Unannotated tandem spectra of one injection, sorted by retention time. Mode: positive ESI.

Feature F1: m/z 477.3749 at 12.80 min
strong (>30%): 203.1797
medium (5-30%): 147.1170 95.0856 109.1010 107.0855 153.1272 204.1834 161.1333 133.1013 81.0697 93.0698 119.0855 135.1181 123.1169 105.0698 121.1017 139.1117 175.1484
weak (<5%): 221.1900 96.0879 148.1208 110.1060 108.0887

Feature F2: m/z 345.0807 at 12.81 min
strong (>30%): 330.0729 312.0629 329.0664 287.0546 281.0438 315.0493
medium (5-30%): 331.0764 313.0668 284.0678 288.0609 311.0537
weak (<5%): 316.0566 282.0480 253.0510 300.0617 332.0810 283.0572 314.0754

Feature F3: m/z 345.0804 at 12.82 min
strong (>30%): 330.0731 312.0622 329.0659 287.0545 315.0498 281.0449
medium (5-30%): 331.0769 313.0664 284.0666 311.0545 288.0610 316.0533 282.0493
weak (<5%): 300.0637 253.0507 332.0804

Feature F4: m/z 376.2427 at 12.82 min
strong (>30%): 302.1877 293.1873 292.2002 209.1353
medium (5-30%): 275.1806 303.1904 218.1295 210.1424 358.2429 359.2645 210.1051 121.1015 125.0749 136.9575 191.1137 69.0700

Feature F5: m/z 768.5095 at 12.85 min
strong (>30%): 376.2593 393.2866
medium (5-30%): 377.2614 394.2817
weak (<5%): 378.2787 395.2856 393.4209 395.3317 612.8843 398.2303

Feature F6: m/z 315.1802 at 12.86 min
strong (>30%): 177.0904 185.0975 187.0762 175.0772 241.1217 69.0698 159.0829 297.1829
medium (5-30%): 147.0821 199.1140 187.1115 229.1265 225.1295 231.1016 173.0935 217.1268 279.1747 109.1007 215.1043 285.1900 203.1012 161.0948 267.1813 285.2244 269.1859 227.1377 226.1010 242.1258

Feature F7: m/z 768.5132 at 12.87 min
strong (>30%): 376.2588 393.2852
medium (5-30%): 394.2806 377.2596
weak (<5%): 395.2728 378.2747 479.1913

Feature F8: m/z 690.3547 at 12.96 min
strong (>30%): 271.0960 253.0871 149.0621 205.1951
medium (5-30%): 272.1018 254.0835 121.0646 433.1512 147.1149 206.2024 149.1316 123.1118 434.1466 135.1314
weak (<5%): 191.0679 615.2860

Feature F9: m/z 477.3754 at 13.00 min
strong (>30%): 147.1169 203.1795 221.1902
medium (5-30%): 204.1835 95.0856 148.1205 222.1929
weak (<5%): 109.1009 119.0857 123.1170 107.0856 105.0696 133.1009 161.1323 81.0689

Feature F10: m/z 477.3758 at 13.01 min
strong (>30%): 147.1168 203.1794 221.1899
medium (5-30%): 204.1828 95.0858 148.1202 222.1933
weak (<5%): 109.1009 119.0858 107.0854 133.1016 123.1162 105.0699 81.0703 161.1325

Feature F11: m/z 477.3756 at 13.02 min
strong (>30%): 147.1168 203.1796 221.1901
medium (5-30%): 204.1829 95.0859 148.1207 222.1936
weak (<5%): 119.0858 109.1014 123.1173 107.0859 161.1333 105.0696 133.1019 81.0696

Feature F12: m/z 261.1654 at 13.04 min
strong (>30%): 147.1173 95.0846 203.1809 119.0846 81.0685 105.0693
medium (5-30%): 121.1005 133.0998 109.1020 93.0676 123.1197 107.0854 204.1810 148.1204 161.1315 97.1044 110.1080 96.0910
weak (<5%): 91.0533 67.0541 125.0999 162.1319 79.0601 120.0886 135.1160 163.1493 82.0709 145.0999

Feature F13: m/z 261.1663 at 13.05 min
strong (>30%): 203.1801 147.1168 95.0851 105.0701 119.0874 81.0695 109.1013
medium (5-30%): 121.1014 204.1834 107.0880 133.1030 148.1216 161.1382 93.0715 123.1178 67.0537 135.1146 175.1525 69.0693 221.1920 149.1287
weak (<5%): 120.0932 162.1385 185.1015 97.1002 91.0570 95.0462 96.0896

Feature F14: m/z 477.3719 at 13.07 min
strong (>30%): 147.1168 203.1795 221.1900
medium (5-30%): 204.1826 95.0854 148.1197 222.1932
weak (<5%): 109.1008 119.0854 107.0848 161.1328 123.1161 133.1007 105.0692

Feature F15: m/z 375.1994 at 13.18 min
strong (>30%): 95.0493 315.1936 201.1339 83.0519
medium (5-30%): 292.2066 67.0533 293.1776 297.1865 269.2070 302.1994 97.1019 202.1308 136.1528 293.2306 71.0577 157.1217 177.2242

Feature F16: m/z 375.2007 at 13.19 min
strong (>30%): 95.0502 83.0481 201.1320 315.1930 292.2010 302.1847 293.1893
medium (5-30%): 67.0556 191.1445 119.0844 297.1833 177.1285 175.1469 199.1534 209.1491 121.1010 231.1384 137.0937 177.0889 269.2029 302.2314 201.1752 227.1341 257.2179 187.1405 229.1372

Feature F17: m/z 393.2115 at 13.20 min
strong (>30%): 376.2574
medium (5-30%): 297.1727 377.2643 191.1449 95.0494 133.0999 219.1338 119.0851 201.1245 83.0474 192.1617 203.1360 251.1550 159.1167 95.0892 120.0957 269.2177
weak (<5%): 175.1564 220.1401 359.3049 113.1349 255.1532 209.1451 315.1966 189.1539 111.0653 67.0532 231.1324

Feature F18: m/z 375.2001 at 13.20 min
strong (>30%): 95.0498 83.0499 67.0532 315.1864 191.1423
medium (5-30%): 201.1351 175.1445 229.1191 173.1371 119.0870 292.2003 302.2003 293.1821 135.0813 287.1968 218.1281 213.1251 177.1218 147.1197 202.1369 297.1819 113.0960 316.1966 97.1062 189.1160 259.1884 150.1146 184.0240

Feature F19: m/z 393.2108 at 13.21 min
strong (>30%): 376.2608 297.1708 201.1275
medium (5-30%): 95.0502 191.1481 133.1027 219.1389 67.0567 377.2541 175.1458 255.1557 192.1451 220.1357 251.1634 119.0881 233.1585 173.1387 209.1521 95.0894 135.0781 96.0538 109.0984 107.0872 269.1845 174.9376 293.1789 298.1744
weak (<5%): 83.0495

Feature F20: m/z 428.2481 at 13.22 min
strong (>30%): 201.1271 191.1435 297.1734 95.0489 315.1955 113.0967 375.2188 219.1388 237.1483 175.1475
medium (5-30%): 255.1600 133.0987 269.1855 95.0837 231.1366 192.1449 203.1443 67.0525 119.0836 316.1954 209.1486 298.1913 333.2087 173.1308 163.1093 238.1547 251.1583 357.2012

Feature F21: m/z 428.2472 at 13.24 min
strong (>30%): 201.1271 297.1741 113.0958 191.1434 219.1362 95.0488 375.2185 315.1959 237.1479 269.1877
medium (5-30%): 175.1472 133.0999 173.1323 95.0833 231.1376 298.1804 255.1613 287.1984 119.0828 192.1461 333.2074 202.1321 376.2170 177.1303 193.1540 251.1701 245.1539 105.0735

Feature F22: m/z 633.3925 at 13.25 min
strong (>30%): 299.2005 317.2101 281.1898
medium (5-30%): 259.1685 300.2022 187.0775 189.0897 287.1985 205.0866 318.2132 177.0912 225.1290 243.1368 297.1860 579.3820 271.2095 127.1116 171.0833 597.3946 159.0794 173.0953 282.2002 229.1591 580.3881 260.1746 213.1299
weak (<5%): 241.1545 241.1190

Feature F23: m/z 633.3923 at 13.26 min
strong (>30%): 299.2003 317.2109
medium (5-30%): 281.1895 187.0755 259.1688 300.2048 189.0920 287.2044 205.0872 177.0927 318.2137 271.2025 171.0804 243.1342 225.1241 579.3855 161.0950 597.3989 282.1942 255.1752 260.1698 175.0740 159.0794 173.0947 127.1134 297.1826 269.1891
weak (<5%): 213.1267

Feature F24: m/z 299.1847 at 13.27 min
strong (>30%): 281.1882 225.1244 211.1095 189.0919
medium (5-30%): 171.0809 173.0936 161.0965 159.0827 187.1125 201.1248 199.1105 239.1493 69.0695 185.1008 282.1908 215.1410 271.2014 109.1026 252.1530 197.1212 210.1040 213.1253 243.1362 201.0886 237.1622 133.0978 175.1118 123.1164

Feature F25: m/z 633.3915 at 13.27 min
strong (>30%): 299.2018 317.2112 281.1893
medium (5-30%): 187.0761 259.1691 287.1983 300.2037 318.2132 177.0897 243.1379 189.0904 205.0849 171.0816 271.2040 579.3795 282.1967 597.4004 225.1273 159.0803 297.1861 173.0978 255.1748 127.1114 213.1273 288.2021 229.1215 260.1735
weak (<5%): 175.0763

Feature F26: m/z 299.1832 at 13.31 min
strong (>30%): 281.1901 173.0968 225.1269 239.1432
medium (5-30%): 199.1082 159.0809 215.1474 171.0811 161.0970 187.1151 211.1153 282.2043 189.0867 213.1297 283.2079 229.1228 227.1398 109.0988 175.1114 252.1452 81.0688 226.1322 147.0816 185.0943 123.1160 243.1381 145.0648 271.2027

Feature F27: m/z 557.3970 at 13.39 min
strong (>30%): 203.1793 221.1906 283.2041 147.1206
medium (5-30%): 204.1819 284.2029 222.1897 121.1016 301.2223 161.1314 227.1411 119.0824 95.0843 199.1083 375.2782 216.1970 319.0261 109.1020 227.1914
weak (<5%): 213.1236 302.2112 139.1405 107.0804 232.1471 319.2342 310.1596 245.1243 122.1010

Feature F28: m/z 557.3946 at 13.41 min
strong (>30%): 203.1782 147.1166 283.2092 221.1882 204.1851
medium (5-30%): 284.2127 222.1920 301.2142 221.2231 227.1443 95.0850 121.1019 107.0868 239.2330 327.2429 299.1984 503.3994
weak (<5%): 245.1546 213.1186 119.0832 215.1401

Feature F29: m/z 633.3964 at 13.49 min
strong (>30%): 299.2007 317.2116
medium (5-30%): 177.0893 187.0745 300.2024 243.1377 205.0879 318.2148 281.1878 171.0806 189.0923 297.1844 271.2057 161.0986 173.0935 287.1984 597.3891 225.1285 579.3803 282.1968
weak (<5%): 175.0741 159.0848 215.1075 269.1882 241.1221 541.3300 272.2154 185.0965

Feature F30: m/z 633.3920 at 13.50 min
strong (>30%): 299.1996 317.2110
medium (5-30%): 300.2015 177.0905 281.1887 187.0762 271.2061 205.0862 318.2130 243.1355 297.1877 225.1290 287.1984 189.0915 171.0807 161.0952 597.3904 241.1250 541.3223 579.3809
weak (<5%): 207.0972 213.1270 159.0784 272.2018 229.1223 206.0845 255.1763 269.1857

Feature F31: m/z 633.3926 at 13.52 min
strong (>30%): 299.1992 317.2116
medium (5-30%): 281.1895 297.1846 205.0860 300.2068 187.0746 287.1996 243.1398 177.0907 318.2156 189.0902 271.2059 225.1241 161.0960 269.1884 213.1228
weak (<5%): 159.0795 175.0744 171.0805 298.1868 111.1182 282.1959 597.3813 173.0945 255.1730 541.3260 207.1005

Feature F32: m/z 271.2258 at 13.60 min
strong (>30%): 107.0849 121.1009 93.0709 119.0865 109.1003 95.0855 81.0687 105.0702 159.1169 133.1031 215.1821 147.1156 123.1161 149.1330
medium (5-30%): 135.1155 145.1003 173.1325 69.0708 163.1477 91.0550 161.1364 189.1628 131.0842 187.1478 175.1503 201.1662 203.1759 160.1218

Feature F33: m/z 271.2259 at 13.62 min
strong (>30%): 107.0850 121.1007 119.0853 95.0852 109.1005 215.1781 81.0691 93.0702 147.1163 133.1011 159.1166 145.1006 105.0699 173.1318 149.1337 135.1163 69.0698
medium (5-30%): 123.1174 161.1332 187.1475 163.1466 131.0838 189.1662 203.1809 201.1651 83.0869 91.0534 79.0540

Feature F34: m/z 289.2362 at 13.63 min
strong (>30%): 271.2436 109.1014 215.1778 107.0858 135.1160 81.0693 123.1168 95.0851 121.0996 159.1156 119.0850 93.0698 145.1002 163.1472 161.1336 105.0710 173.1310 175.1444 133.1001 189.1653
medium (5-30%): 147.1156 272.2454 149.1341 187.1501 203.1803 201.1611 83.0872 69.0700

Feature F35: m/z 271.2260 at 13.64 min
strong (>30%): 107.0856 121.1009 95.0855 119.0857 93.0701 81.0693 109.1008 159.1167 215.1786 105.0704 149.1329 133.1004 147.1164 69.0697 145.1012
medium (5-30%): 123.1163 135.1173 163.1477 187.1482 173.1329 201.1646 161.1320 203.1793 189.1637 131.0853 79.0543 91.0542 67.0537

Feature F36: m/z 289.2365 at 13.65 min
strong (>30%): 271.2437 95.0854 107.0848 109.1010 215.1788 121.1007 123.1161 135.1167 149.1321 81.0703 119.0855 159.1154 147.1182 93.0713 163.1484 133.1005 175.1480 105.0706 161.1323
medium (5-30%): 173.1312 272.2434 145.1007 83.0849 189.1629 67.0533 187.1456 201.1605 69.0698

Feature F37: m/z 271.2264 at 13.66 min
strong (>30%): 107.0854 121.1012 95.0852 119.0854 93.0700 81.0697 109.1010 215.1798 159.1161 105.0698 133.1010 149.1319 145.1009 147.1172
medium (5-30%): 69.0694 135.1168 187.1482 173.1322 123.1166 161.1326 203.1787 201.1629 163.1481 131.0850 189.1637 91.0536 79.0543 83.0853

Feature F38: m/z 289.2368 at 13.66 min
strong (>30%): 271.2416 109.1008 215.1795 121.1016 107.0852 81.0696 95.0865 135.1156 123.1168 149.1317 119.0854 93.0693 147.1161 161.1292 159.1171 105.0700 163.1485
medium (5-30%): 187.1502 201.1618 145.1014 175.1479 272.2435 133.1008 189.1645 173.1327 83.0850 69.0702 177.1622

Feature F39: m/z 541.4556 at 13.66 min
strong (>30%): 95.0839 109.1001 121.1021 123.1164 81.0703 119.0851 163.1466 149.1314 295.2396 349.2909 201.1655 203.1750 133.1025 161.1324 159.1144 189.1602
medium (5-30%): 107.0878 147.1160 173.1295 229.1923 137.1310 177.1642 175.1475 215.1780 323.2730 231.2057 419.3634 135.1187

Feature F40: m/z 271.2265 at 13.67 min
strong (>30%): 107.0855 121.1010 119.0853 93.0697 95.0855 109.1015 81.0696 215.1797 159.1171 105.0699 133.1009 147.1168 149.1326 145.1013
medium (5-30%): 69.0693 135.1167 173.1322 123.1166 161.1319 187.1481 131.0861 163.1480 203.1786 201.1640 189.1631 91.0544 79.0540 175.1477

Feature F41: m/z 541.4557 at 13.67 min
strong (>30%): 121.1013 95.0863 109.1027 135.1144 81.0696 123.1174 149.1321 163.1496 107.0840 203.1830 177.1635 159.1128 147.1184 191.1797 137.1308 175.1494 272.2362
medium (5-30%): 119.0852 337.2900 231.2102 311.2818 297.2720 227.1790 253.1955 83.0861 271.2427 255.2083 199.1530

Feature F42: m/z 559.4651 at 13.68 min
strong (>30%): 541.4700 121.1019 135.1155 109.1005 95.0847 542.4827 81.0689 177.1605 163.1460 123.1161
medium (5-30%): 175.1470 161.1298 119.0885 203.1816 187.1461 189.1692 149.1299 191.1734 217.1984 542.5649 215.1804 231.2177 199.1423 133.1054 229.1962 107.0879 271.2382 124.1197

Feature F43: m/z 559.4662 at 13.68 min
strong (>30%): 541.4716 95.0854 109.1011 123.1171 81.0700 135.1160 542.4801 147.1152 149.1344 121.1028 175.1472
medium (5-30%): 163.1490 201.1582 269.2273 159.1174 119.0872 323.2735 161.1313 137.1308 215.1773 93.0701 217.1933 177.1648 133.0986 183.1321 203.1745 189.1630 337.2882

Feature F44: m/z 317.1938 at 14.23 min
strong (>30%): 159.0791 187.0728
medium (5-30%): 147.0810 175.0789 173.0923 161.0967 160.0829 187.1091 145.0652 173.1198 215.1528 201.1276 188.0792 69.0721 173.0606 93.0697 133.0628 83.0823 189.0944 145.0981 201.0957 229.1721 146.0711 215.0948 115.0539
weak (<5%): 203.1476 171.0798 67.0509

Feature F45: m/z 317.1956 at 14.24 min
strong (>30%): 159.0799
medium (5-30%): 175.0734 187.0748 173.0959 147.0817 187.0999 160.0815 201.0916 161.0996 69.0683 175.1112 201.1250 145.0703 189.0944 144.0601 188.0829 215.1412 203.1088 83.0819 133.0623 158.0714 131.0857 271.2055 196.0899
weak (<5%): 216.1872 229.1658 174.0976 232.1726

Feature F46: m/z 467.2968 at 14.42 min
strong (>30%): 437.3029
medium (5-30%): 438.3094 401.2827 419.3010 449.3076 401.3511 431.2994 420.2798 243.1724 389.2780 431.3809 402.2838
weak (<5%): 439.2976 419.3862 175.1463 293.1916 305.1900 285.2215 449.3672 264.1779 285.0451 135.0803 221.1143 413.3236 432.2955 179.1650

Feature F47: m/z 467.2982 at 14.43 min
strong (>30%): 437.3058 438.3037
medium (5-30%): 401.2872 419.3017 431.2904 420.2979 402.3314 449.3145 432.2835 439.3105 123.1154 413.2939
weak (<5%): 421.2921 402.2820 225.1635 390.3074 401.4046 177.1308 107.0886 389.3235 119.0870 255.1815 389.2754 403.2868

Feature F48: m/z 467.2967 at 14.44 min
strong (>30%): 437.3052 438.3040 401.2805
medium (5-30%): 419.2912 439.2993 431.2880 402.2927 389.2840
weak (<5%): 449.3157 420.3081 421.3032 383.3548 265.1855 437.4734 280.1982 432.2977 187.1407 177.1209 391.2940 390.3185 245.1814 423.2528 184.0663 357.2964 94.0761 150.1296 263.1235 137.1108

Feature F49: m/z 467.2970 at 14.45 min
strong (>30%): 437.3026 438.3040
medium (5-30%): 401.2853 419.2915 431.2931 402.2817 243.1715 420.3008 439.2957 389.2903 121.1040
weak (<5%): 407.3015 449.3590 109.1049 189.1272 97.1011 449.3120 95.0817 432.2910 213.1832 420.3773 93.0668 212.1685 383.2661 389.3534 414.2751 433.3275 211.1476

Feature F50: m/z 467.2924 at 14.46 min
strong (>30%): 437.3039 401.2872 438.3074
medium (5-30%): 419.2962 420.2975 439.3054 449.3127 402.2667 390.2849 431.3005 389.2808 402.3034
weak (<5%): 261.1805 432.2851 403.2984 451.2887 141.0971 221.2227 431.3628 159.0819 177.1279 383.2717 371.2602 467.2912 203.1819 369.9398 95.0869 133.0990

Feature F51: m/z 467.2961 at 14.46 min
strong (>30%): 437.3044 438.3112
medium (5-30%): 419.2852 401.2810 431.2952 439.3029 402.2922 389.2879 449.3130 420.2882 432.3357
weak (<5%): 285.2127 432.2885 413.2865 95.0946 358.2724 339.1934 323.1814 403.2870 137.1099 235.2001 261.1903 440.3124 201.1903 262.1815 157.0981 163.1086 297.1776

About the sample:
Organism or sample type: Eremophila falcata
Acquired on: micrOTOF-Q II
Study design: Leaf extracts of 291 species and subspecies of the plant tribe Myoporeae, mainly Eremophila, were profiled by untargeted LC-MS/MS to build a molecular network of chemical diversity. Samples are grouped by phylogenetic clade, leaf traits, pollination, distribution and traditional use. Pooled QC samples are included.
Sample: material: leaf extract; setting: eremean; phylogenetic clade: h
Dataset: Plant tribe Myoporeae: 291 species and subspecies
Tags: Eremophila, Scrophulariaceae, Myoporeae, diterpenoid, serrulatane, viscidane
Repository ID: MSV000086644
